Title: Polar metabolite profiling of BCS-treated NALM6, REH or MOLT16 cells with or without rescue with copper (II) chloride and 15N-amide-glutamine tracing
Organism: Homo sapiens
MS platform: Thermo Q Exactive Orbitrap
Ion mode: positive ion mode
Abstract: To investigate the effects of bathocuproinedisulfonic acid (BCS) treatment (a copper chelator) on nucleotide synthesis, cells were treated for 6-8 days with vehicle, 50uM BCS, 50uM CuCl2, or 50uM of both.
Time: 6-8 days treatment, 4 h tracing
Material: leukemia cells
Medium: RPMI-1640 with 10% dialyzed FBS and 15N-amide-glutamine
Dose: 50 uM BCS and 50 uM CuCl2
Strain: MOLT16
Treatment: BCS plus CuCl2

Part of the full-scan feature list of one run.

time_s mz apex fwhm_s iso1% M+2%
620 131.034 8.1e5 19 - -
620 173.056 7.1e5 25 - -
620 132.029 5.5e5 16 - -
620 277.115 5.5e5 15 - -
620 433.038 5.0e5 15 - -
620 129.018 4.7e5 15 - -
620 410.072 4.5e5 13 - -
620 277.138 4.3e5 12 - -
620 184.082 4.2e5 19 - -
620 254.086 3.6e5 17 - -
620 232.042 3.4e5 41 - -
620 215.055 2.9e5 20 - -
620 216.050 2.9e5 16 - -
620 249.000 2.7e5 12 - -
620 188.056 2.6e5 26 - -
620 113.023 2.3e5 22 - -
620 214.035 2.2e5 12 - -
620 364.086 2.2e5 26 - -
620 305.049 2.0e5 22 - -
620 193.035 2.0e5 12 - -
620 100.039 1.9e5 25 - -
620 373.086 1.8e5 9 - -
620 513.120 1.8e5 12 - -
620 436.107 1.8e5 41 - -
620 406.096 1.7e5 26 - -
620 382.108 1.6e5 9 - -
620 76.039 1.5e5 15 - -
620 383.095 1.4e5 12 - -
620 167.034 1.4e5 45 - -
620 319.064 1.3e5 26 - -
620 307.112 1.3e5 29 - -
620 444.043 1.2e5 12 - -
621 146.045 8.8e5 19 - -
621 249.045 8.8e5 12 - -
621 407.042 8.6e5 10 - -
621 206.066 7.8e5 22 - -
621 324.091 7.4e5 23 - -
621 157.013 6.5e5 12 - -
621 379.096 5.2e5 17 - -
621 451.049 5.1e5 16 - -
